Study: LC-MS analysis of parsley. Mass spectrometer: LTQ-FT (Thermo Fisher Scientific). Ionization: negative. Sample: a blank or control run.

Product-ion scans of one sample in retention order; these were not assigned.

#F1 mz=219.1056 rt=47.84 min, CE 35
strong (>30%): 201.0091
medium (5-30%): 175.0321
weak (<5%): 182.8240 201.8353 203.0560

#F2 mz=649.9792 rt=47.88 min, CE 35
strong (>30%): 581.9507 589.4582 603.8526 606.0959 621.7721 631.4960 636.6404
medium (5-30%): 360.7599 453.2170 525.8293 555.9356 558.0900 606.9986 623.0717 629.1119 639.1206

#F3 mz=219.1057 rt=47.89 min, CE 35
strong (>30%): 201.0452
weak (<5%): 174.9829 201.9112

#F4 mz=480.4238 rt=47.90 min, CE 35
strong (>30%): 330.9199 379.0110 434.1645 443.9459 462.9927
medium (5-30%): 236.9243 281.6905 383.1243 384.3642 387.1142 411.8857 421.3360 436.1947 437.3569 457.1738 461.0628 461.9269

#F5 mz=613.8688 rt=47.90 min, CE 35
strong (>30%): 292.3288 518.1693 529.4501 546.1024 550.2695 551.8015 555.3068 567.2182 567.9742 571.7706 573.1172 582.1825 590.2867 591.3738 605.3777
medium (5-30%): 386.1983 449.3821 530.8547 545.3322 569.7156

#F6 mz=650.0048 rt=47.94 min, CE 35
strong (>30%): 603.3622
medium (5-30%): 433.0619 481.9084 505.0810 508.3860 557.0065 561.6815 562.3967 598.8113 602.5087 604.0866 605.4088 606.1453 624.8752 626.8725 631.6481 640.2020

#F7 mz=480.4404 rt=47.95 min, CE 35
strong (>30%): 281.0431 338.3391 367.2895 384.3729 389.1013 412.3923 433.8844 434.6929 435.3925 437.8933 461.7574 462.4836 463.2339
medium (5-30%): 218.9172 219.9637 322.1838 353.9650 395.1936 395.8485 407.0665 413.0645 422.8451 444.7782 455.9681 458.8640

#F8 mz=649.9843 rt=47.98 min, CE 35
strong (>30%): 455.2976 530.4898 553.3443 562.3371 588.8300 603.3622 603.9896 605.0739 631.7199
medium (5-30%): 429.3135 463.3735 517.0308 526.3243 543.5054 581.9216 587.1114 613.6378

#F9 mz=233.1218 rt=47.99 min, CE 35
strong (>30%): 215.0791
weak (<5%): 217.1783

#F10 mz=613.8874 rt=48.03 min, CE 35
strong (>30%): 567.6367 577.4662 594.6602 598.4882
medium (5-30%): 529.9515 534.2346 542.1342 556.6107 569.0655 570.9872 582.0018 597.0644

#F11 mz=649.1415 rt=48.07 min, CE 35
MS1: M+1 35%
strong (>30%): 500.2892 605.2751
medium (5-30%): 491.4461 537.1343 547.9306 556.8872 603.2557 606.7383 626.3738 630.5898 631.3217

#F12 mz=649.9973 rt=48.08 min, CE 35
strong (>30%): 392.9618 512.3267 603.9394 606.0179 631.7524 640.5328
medium (5-30%): 259.0547 293.1843 298.0921 403.3652 483.4973 498.3651 554.1187 564.7663 575.8386 613.6181 623.3197 632.5175 634.7231

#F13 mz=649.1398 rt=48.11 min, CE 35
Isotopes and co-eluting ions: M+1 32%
strong (>30%): 602.8047 605.3082
medium (5-30%): 585.2028 589.8592 603.6768 607.9575
weak (<5%): 318.9979 322.0838 477.3703 574.1815 575.1560 586.6436 617.2183 618.5483 621.4713

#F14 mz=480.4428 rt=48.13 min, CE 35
strong (>30%): 169.0772 433.9793 436.0173 448.5262 461.9326 462.9719
medium (5-30%): 185.0691 189.9713 218.8506 280.9906 314.2003 332.2284 378.0296 390.0576 401.1288 412.1242 417.9766 430.1938 435.0789 436.8562 437.5094 443.0982 445.4202 452.5557 478.7446

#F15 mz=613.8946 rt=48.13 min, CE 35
strong (>30%): 386.0547 522.4834 567.7628 570.2610 605.6716
medium (5-30%): 381.0648 470.5294 506.2558 517.8928 545.7576 569.1590 578.5702 593.5267

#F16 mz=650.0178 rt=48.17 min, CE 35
strong (>30%): 608.4630 632.0977
medium (5-30%): 454.0159 559.9928 566.3657 576.3005 585.9476 599.5414 603.9164 606.5298 610.2634 619.4177 640.6326 641.6498

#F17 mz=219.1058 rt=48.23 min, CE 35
strong (>30%): 201.0836
weak (<5%): 175.1101

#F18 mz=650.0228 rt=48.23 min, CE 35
strong (>30%): 603.5493 606.1084
medium (5-30%): 364.0493 384.9869 514.3234 581.4800 592.2448 604.5308 622.7994 630.0732 631.3510 632.3760

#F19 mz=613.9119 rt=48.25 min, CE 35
strong (>30%): 381.3916 467.1277 477.8212 542.8041 553.3317 577.0439 591.2740 595.4590
medium (5-30%): 407.3972 454.0309 465.8554 526.4437 565.6817 566.6878 569.8952

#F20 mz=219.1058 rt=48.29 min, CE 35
strong (>30%): 201.0413
medium (5-30%): 175.0321
weak (<5%): 201.8628 203.1097

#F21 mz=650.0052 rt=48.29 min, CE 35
strong (>30%): 437.4196 604.1723 606.2205 618.6755 631.3679 641.4010
medium (5-30%): 253.1837 382.3810 417.4258 429.1830 466.0912 505.2023 506.2896 515.5112 561.5383 562.1401 602.9603 613.4838 617.7787 632.7686

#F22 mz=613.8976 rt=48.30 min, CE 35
strong (>30%): 488.4127 523.8268 545.9877 567.5070 595.2934 600.8926 604.4958
medium (5-30%): 428.0692 475.8562 529.1481 551.7574 555.5714 577.5994 583.2018 587.7907 596.3087

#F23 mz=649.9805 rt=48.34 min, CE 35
strong (>30%): 569.1298 587.9894 603.8427 605.9543 621.5390 632.0120 647.9871
medium (5-30%): 385.1578 520.0363 530.1837 539.5375 545.3636 571.2613 573.5576 581.2733 582.1803 589.6277 632.7835 640.8785

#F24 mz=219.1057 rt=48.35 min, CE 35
strong (>30%): 201.0521
medium (5-30%): 175.0659

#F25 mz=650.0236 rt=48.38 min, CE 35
strong (>30%): 234.1721 531.1544 559.8190 565.5399 581.8855 603.5203 604.3134 606.2086 630.8506
medium (5-30%): 297.2261 313.1448 449.9829 526.1696 529.6247 569.4600

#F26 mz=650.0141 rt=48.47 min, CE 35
strong (>30%): 603.5786 604.6620 631.6227
medium (5-30%): 421.0936 487.0732 560.3444 575.0779 576.0483 587.0833 601.1629 618.0671 632.5413

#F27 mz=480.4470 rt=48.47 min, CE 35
strong (>30%): 169.1221 330.9372 390.0696 412.2281 420.8211 434.1193 435.4047 436.0827 444.3887 463.1552 473.2786
medium (5-30%): 177.9884 281.2592 313.0591 366.3258 368.1364 382.3975 384.3770 385.1844 413.0714 419.9354 437.2133 449.9427 456.8271 461.8987 462.5528

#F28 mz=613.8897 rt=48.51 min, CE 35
strong (>30%): 322.1476 503.2811 510.3120 515.1965 517.2634 545.8484 567.5317 568.1540 569.3506 570.7355 596.2499
medium (5-30%): 252.7718 330.1988 370.0461 489.0381 497.5126 529.7333 554.2416 560.4785 590.4147

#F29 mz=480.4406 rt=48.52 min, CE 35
strong (>30%): 434.0908 444.0840 462.1307
medium (5-30%): 199.8644 320.3691 329.9833 331.2426 331.8789 350.1429 357.4373 379.3023 421.7120 422.4014 434.7941 435.6760 436.9535 445.2462

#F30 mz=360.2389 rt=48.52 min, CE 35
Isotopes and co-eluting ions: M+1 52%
strong (>30%): 314.0482 341.9184 343.0555
medium (5-30%): 228.9153 269.8804 287.2988 302.3492 316.1480 317.1277 322.1173 340.3148 344.0993
weak (<5%): 115.0971 200.1802 213.1392 242.1125 247.2724 296.1246 324.1487 333.2026

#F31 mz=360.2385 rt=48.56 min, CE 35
strong (>30%): 314.0832 342.3270
medium (5-30%): 195.1031 220.1029 226.0203 239.8530 244.0421 277.8575 286.8498 300.2178 314.7823 316.1295 317.0635 330.2363 332.0115 333.2695 341.2332 344.2643 349.9151
weak (<5%): 235.1230 285.0504 322.1320 325.2527

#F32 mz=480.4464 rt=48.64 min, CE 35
strong (>30%): 281.0110 331.1789 347.7944 384.3368 393.3233 434.0655 436.7147 441.0974 462.0677
medium (5-30%): 180.9451 332.3724 340.1236 382.7353 386.8340 389.8656 415.9136 418.0147 419.2832 452.6921 465.2137

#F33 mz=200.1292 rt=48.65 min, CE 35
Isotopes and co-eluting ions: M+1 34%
strong (>30%): 139.0270
medium (5-30%): 183.0495
weak (<5%): 156.2099

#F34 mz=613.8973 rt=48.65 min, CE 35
strong (>30%): 595.5405
medium (5-30%): 223.1197 442.2673 513.1164 533.8818 545.0655 555.0807 563.3265 567.7695 571.7009 577.5566 579.4426 596.6103 604.6010

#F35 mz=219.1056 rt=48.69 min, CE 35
strong (>30%): 201.0999
medium (5-30%): 175.0317 201.8201
weak (<5%): 203.1548

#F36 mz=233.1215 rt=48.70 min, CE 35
strong (>30%): 215.0705

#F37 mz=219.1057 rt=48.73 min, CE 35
strong (>30%): 201.0901
medium (5-30%): 175.0010
weak (<5%): 203.1196

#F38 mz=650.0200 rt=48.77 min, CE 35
strong (>30%): 365.1730 420.5040 560.8360 589.5829 603.4276 604.2975 606.3849 615.3503 619.0756 623.6846 632.2818
medium (5-30%): 263.2762 292.0262 550.2132 557.3154 564.0811 588.1383 604.9609

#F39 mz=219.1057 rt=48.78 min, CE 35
strong (>30%): 201.1587
medium (5-30%): 175.0393

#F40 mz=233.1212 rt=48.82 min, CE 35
strong (>30%): 215.1758
weak (<5%): 188.9709

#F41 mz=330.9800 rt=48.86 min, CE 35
strong (>30%): 285.1212 313.1646
medium (5-30%): 185.0454 271.3181 274.2969 287.1726 295.0821 302.9132
weak (<5%): 127.0901 165.1077 180.9671 197.1157 235.0814 287.9485 290.1614 291.1313 295.7353 328.9495

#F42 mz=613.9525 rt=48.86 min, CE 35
strong (>30%): 451.2302 506.1633 513.8683 524.0504 525.8500 531.6089 535.2602 555.5147 584.5363 595.9669 596.8798
medium (5-30%): 465.9257 517.8702 529.8775 541.4136 567.2677 575.9038 578.1339 594.2511

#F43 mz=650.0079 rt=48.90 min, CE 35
strong (>30%): 387.1661 465.0788 514.2635 554.3756 581.8714 587.9905 603.7225 605.6898 609.5418 632.5508
medium (5-30%): 455.3032 521.9084 569.6186 576.3889 589.0945 602.9572 634.9494

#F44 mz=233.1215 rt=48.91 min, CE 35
strong (>30%): 215.1211
weak (<5%): 188.8583

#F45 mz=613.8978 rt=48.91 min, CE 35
strong (>30%): 193.1847 479.8033 567.5417 590.3401 594.2186
medium (5-30%): 305.8873 375.7217 447.2681 513.1090 521.4811 524.1332 545.6403 554.4285 558.7336 569.3672 570.3306 572.7283 577.0799 579.4291 583.2457 591.8729 595.8854 597.4295 604.8506
weak (<5%): 499.2156

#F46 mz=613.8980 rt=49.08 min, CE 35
strong (>30%): 387.4603 479.1421 483.4504 519.5425 538.4641 545.8323 553.3665 554.0388 561.3145 567.8199 568.4940 570.5112 581.6939
medium (5-30%): 327.0665 457.1600 493.5416 510.4556 517.2515 549.7930 578.0126 590.4177 595.2788

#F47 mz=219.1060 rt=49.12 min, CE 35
strong (>30%): 201.0618
medium (5-30%): 175.0055
weak (<5%): 201.9684

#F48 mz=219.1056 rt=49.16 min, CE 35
strong (>30%): 201.0781
medium (5-30%): 174.9843
weak (<5%): 203.0561

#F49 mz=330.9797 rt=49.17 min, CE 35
strong (>30%): 285.1210 313.1523
medium (5-30%): 188.8737 235.0894 271.0536 283.3490 287.2524 302.8124 309.7450 311.0054
weak (<5%): 143.0107 193.2266 242.8616 247.1783 259.2047 313.7704 315.0620

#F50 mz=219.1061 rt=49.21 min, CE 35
strong (>30%): 201.1223
medium (5-30%): 175.0787
weak (<5%): 182.8041 203.1042

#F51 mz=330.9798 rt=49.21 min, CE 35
strong (>30%): 285.0540 313.3414
medium (5-30%): 140.1356 171.0482 183.0329 234.9379 241.2641 251.2895 267.1936 269.1910 272.9492 284.1824 287.1069 295.1907 311.1874
weak (<5%): 139.0783 188.9264 209.1555 215.1705 230.9637 271.0454 272.3100 279.3384 315.3228 316.9694
